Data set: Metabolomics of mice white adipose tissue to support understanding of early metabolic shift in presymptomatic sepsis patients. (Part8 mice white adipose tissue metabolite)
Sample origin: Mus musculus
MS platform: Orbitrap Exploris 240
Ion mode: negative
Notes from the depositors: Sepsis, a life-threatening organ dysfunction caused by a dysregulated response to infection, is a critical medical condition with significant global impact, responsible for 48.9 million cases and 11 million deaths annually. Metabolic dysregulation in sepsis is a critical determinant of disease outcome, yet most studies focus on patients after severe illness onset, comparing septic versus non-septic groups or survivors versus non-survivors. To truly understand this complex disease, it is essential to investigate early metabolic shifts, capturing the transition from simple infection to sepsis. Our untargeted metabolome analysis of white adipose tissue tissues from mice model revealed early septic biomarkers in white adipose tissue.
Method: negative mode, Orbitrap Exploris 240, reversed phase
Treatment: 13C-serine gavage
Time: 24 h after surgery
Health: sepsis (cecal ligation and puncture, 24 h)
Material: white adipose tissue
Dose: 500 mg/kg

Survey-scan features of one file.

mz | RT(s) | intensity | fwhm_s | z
393.077 | 355 | 5.9e4 | 3 | -
211.918 | 356 | 1.6e5 | 28 | -
542.241 | 356 | 9.6e4 | 3 | -
344.183 | 356 | 9.5e4 | 3 | -
243.890 | 356 | 5.3e4 | 21 | -
311.107 | 357 | 3.4e5 | 3 | 1
100.934 | 357 | 3.1e5 | 4 | -
343.130 | 357 | 2.5e5 | 3 | -
534.232 | 357 | 1.3e5 | 3 | -
457.123 | 357 | 8.6e4 | 3 | -
488.053 | 357 | 7.3e4 | 3 | -
456.030 | 357 | 6.2e4 | 3 | -
425.100 | 357 | 5.3e4 | 3 | -
374.078 | 357 | 3.6e5 | 3 | -
364.049 | 357 | 2.6e5 | 3 | -
391.210 | 357 | 1.5e5 | 3 | -
386.205 | 357 | 1.3e5 | 3 | -
354.021 | 357 | 1.0e5 | 3 | -
776.385 | 357 | 1.0e5 | 3 | -
92.920 | 357 | 9.7e4 | 44 | -
366.046 | 357 | 7.9e4 | 3 | -
356.017 | 357 | 7.7e4 | 3 | -
319.052 | 357 | 6.7e4 | 3 | -
451.183 | 357 | 5.5e4 | 3 | -
213.915 | 357 | 5.4e4 | 26 | -
286.177 | 358 | 1.2e5 | 3 | -
421.209 | 358 | 7.8e4 | 3 | -
400.170 | 358 | 6.5e4 | 3 | -
322.154 | 358 | 6.4e4 | 3 | -
538.165 | 358 | 6.1e4 | 3 | -
865.383 | 359 | 1.7e5 | 3 | 1
422.194 | 359 | 7.9e4 | 3 | -
345.177 | 359 | 6.1e4 | 5 | -
875.412 | 359 | 5.1e4 | 2 | -
330.204 | 359 | 2.9e5 | 3 | 1
373.123 | 359 | 2.8e5 | 3 | -
358.198 | 359 | 2.2e5 | 3 | 1
241.119 | 359 | 2.1e5 | 3 | -
358.047 | 359 | 1.9e5 | 3 | 1
313.049 | 359 | 1.1e5 | 3 | -
348.018 | 359 | 1.1e5 | 3 | -
281.112 | 359 | 9.1e4 | 3 | -
349.026 | 359 | 8.9e4 | 3 | -
829.407 | 359 | 7.4e4 | 3 | -
707.841 | 359 | 6.8e4 | 4 | 2
383.995 | 359 | 6.5e4 | 3 | -
408.178 | 360 | 9.8e4 | 3 | -
444.196 | 360 | 6.4e4 | 3 | -
390.170 | 360 | 5.4e4 | 3 | -
267.081 | 361 | 2.9e5 | 3 | 1
499.289 | 361 | 8.0e4 | 3 | -
355.969 | 361 | 7.5e4 | 2 | -
391.946 | 361 | 7.3e4 | 3 | -
365.998 | 361 | 7.1e4 | 3 | -
492.210 | 361 | 6.9e4 | 3 | -
393.943 | 361 | 5.4e4 | 3 | -
359.107 | 361 | 1.5e5 | 3 | -
130.087 | 361 | 1.2e5 | 3 | -
344.031 | 361 | 7.8e4 | 3 | -
267.095 | 361 | 5.9e4 | 2 | -
471.208 | 361 | 5.6e4 | 3 | -
304.134 | 361 | 5.3e4 | 3 | -
414.186 | 362 | 3.2e5 | 3 | 1
332.125 | 362 | 2.1e5 | 3 | -
336.170 | 362 | 1.1e5 | 4 | -
363.189 | 362 | 7.0e4 | 3 | -
393.178 | 362 | 5.3e4 | 5 | -
315.168 | 362 | 5.2e4 | 3 | -
343.199 | 363 | 9.2e4 | 3 | -
288.157 | 363 | 7.6e4 | 3 | -
332.014 | 363 | 1.5e5 | 3 | -
350.172 | 363 | 1.4e5 | 3 | 1
321.985 | 363 | 1.3e5 | 3 | -
946.509 | 363 | 7.7e4 | 2 | 2
373.173 | 363 | 7.3e4 | 4 | -
371.230 | 363 | 6.0e4 | 4 | -
357.961 | 363 | 5.6e4 | 2 | -
322.993 | 363 | 5.3e4 | 3 | -
350.021 | 364 | 2.1e5 | 3 | -
129.056 | 364 | 2.0e5 | 3 | -
318.167 | 364 | 1.9e5 | 3 | -
365.096 | 364 | 1.7e5 | 3 | -
347.089 | 364 | 1.3e5 | 3 | -
407.143 | 364 | 1.2e5 | 3 | -
339.992 | 364 | 1.2e5 | 3 | -
357.214 | 364 | 9.7e4 | 3 | 1
438.073 | 364 | 8.9e4 | 3 | -
199.109 | 364 | 8.7e4 | 3 | -
375.969 | 364 | 7.8e4 | 2 | -
351.029 | 364 | 7.8e4 | 3 | -
639.348 | 364 | 7.2e4 | 3 | -
432.160 | 364 | 5.3e4 | 3 | -
428.044 | 364 | 5.2e4 | 3 | -
473.187 | 364 | 4.9e4 | 4 | -
641.327 | 364 | 4.9e4 | 3 | 1
462.153 | 365 | 1.5e5 | 3 | -
422.194 | 365 | 1.2e5 | 3 | -
334.144 | 365 | 1.0e5 | 3 | -
467.263 | 365 | 8.4e4 | 3 | -
458.262 | 365 | 5.8e4 | 3 | -
440.252 | 365 | 5.1e4 | 4 | -
392.108 | 365 | 1.2e5 | 3 | -
423.037 | 365 | 1.1e5 | 2 | -
320.129 | 365 | 1.0e5 | 3 | -
344.183 | 365 | 7.4e4 | 5 | -
359.193 | 365 | 6.7e4 | 3 | -
378.039 | 365 | 5.6e4 | 3 | -
171.012 | 366 | 2.6e5 | 3 | -
375.171 | 366 | 1.8e5 | 3 | -
318.149 | 366 | 1.8e5 | 3 | -
428.252 | 366 | 1.6e5 | 3 | -
316.188 | 366 | 1.5e5 | 3 | -
487.253 | 366 | 1.3e5 | 3 | -
405.251 | 366 | 1.2e5 | 3 | -
345.177 | 366 | 9.7e4 | 3 | -
443.226 | 366 | 8.0e4 | 3 | -
839.901 | 366 | 7.3e4 | 3 | 2
432.142 | 366 | 6.7e4 | 3 | -
380.183 | 366 | 6.5e4 | 7 | -
445.054 | 366 | 6.1e4 | 3 | -
494.175 | 366 | 4.9e4 | 3 | -
302.172 | 367 | 1.9e5 | 3 | -
354.020 | 367 | 1.4e5 | 3 | -
639.803 | 367 | 1.3e5 | 3 | 2
212.002 | 367 | 1.2e5 | 3 | -
387.189 | 367 | 9.2e4 | 3 | -
437.053 | 367 | 8.0e4 | 3 | -
444.196 | 367 | 7.3e4 | 3 | -
684.333 | 367 | 7.1e4 | 3 | -
433.213 | 367 | 6.8e4 | 3 | -
304.134 | 367 | 6.3e4 | 3 | -
674.343 | 367 | 3.6e5 | 3 | 2
364.049 | 367 | 3.2e5 | 3 | 1
329.081 | 367 | 1.3e5 | 5 | -
315.117 | 367 | 1.1e5 | 5 | -
319.052 | 367 | 1.1e5 | 5 | -
688.868 | 367 | 1.1e5 | 3 | -
355.028 | 367 | 1.0e5 | 3 | -
431.288 | 367 | 9.0e4 | 5 | -
558.237 | 367 | 8.9e4 | 4 | -
343.148 | 367 | 7.4e4 | 5 | -
356.017 | 367 | 7.3e4 | 3 | -
449.252 | 367 | 6.9e4 | 3 | -
357.025 | 367 | 6.6e4 | 3 | -
548.208 | 367 | 6.0e4 | 4 | -
219.087 | 367 | 5.8e4 | 3 | -
288.157 | 368 | 3.4e5 | 3 | -
712.337 | 368 | 3.1e5 | 3 | 2
396.021 | 368 | 2.8e5 | 3 | -
599.316 | 368 | 2.3e5 | 3 | 2
491.291 | 368 | 2.3e5 | 3 | -
320.162 | 368 | 2.0e5 | 3 | -
800.379 | 368 | 1.2e5 | 3 | -
329.183 | 368 | 1.0e5 | 5 | -
669.363 | 368 | 9.7e4 | 3 | -
366.016 | 368 | 9.6e4 | 3 | -
434.154 | 368 | 8.5e4 | 3 | -
366.167 | 368 | 6.7e4 | 4 | -
853.443 | 368 | 6.6e4 | 3 | -
274.120 | 369 | 2.4e5 | 3 | -
375.121 | 369 | 2.1e5 | 3 | -
358.198 | 369 | 2.0e5 | 3 | -
394.198 | 369 | 1.5e5 | 4 | -
390.171 | 369 | 1.5e5 | 3 | -
408.178 | 369 | 1.3e5 | 3 | 1
201.124 | 369 | 8.9e4 | 5 | -
417.229 | 369 | 7.3e4 | 2 | -
458.226 | 369 | 7.1e4 | 3 | -
156.103 | 369 | 6.6e4 | 5 | -
247.130 | 369 | 5.0e4 | 5 | -
348.005 | 369 | 3.7e5 | 3 | -
349.013 | 369 | 3.6e5 | 3 | -
102.949 | 369 | 3.5e5 | 15 | -
260.104 | 369 | 2.9e5 | 3 | -
350.172 | 369 | 2.0e5 | 3 | -
227.140 | 369 | 2.0e5 | 16 | 1
433.257 | 369 | 1.8e5 | 3 | -
414.186 | 369 | 1.7e5 | 3 | -
286.177 | 369 | 1.5e5 | 3 | -
338.984 | 369 | 1.4e5 | 3 | -
364.188 | 369 | 1.0e5 | 3 | -
316.152 | 369 | 9.3e4 | 5 | -
336.157 | 369 | 9.2e4 | 3 | -
414.236 | 369 | 8.8e4 | 4 | -
464.165 | 369 | 8.0e4 | 4 | -
417.000 | 369 | 7.6e4 | 3 | -
336.170 | 369 | 6.9e4 | 3 | -
337.976 | 369 | 6.7e4 | 3 | -
494.943 | 369 | 5.5e4 | 3 | -
459.319 | 370 | 2.8e5 | 3 | -
378.167 | 370 | 2.1e5 | 3 | 1
385.257 | 370 | 2.0e5 | 3 | -
433.177 | 370 | 1.5e5 | 3 | -
394.162 | 370 | 1.4e5 | 3 | -
277.123 | 370 | 1.3e5 | 3 | -
372.214 | 370 | 1.2e5 | 3 | -
542.263 | 370 | 1.1e5 | 2 | -
500.309 | 370 | 1.1e5 | 3 | -
530.356 | 370 | 7.1e4 | 3 | -
387.225 | 370 | 6.8e4 | 3 | -
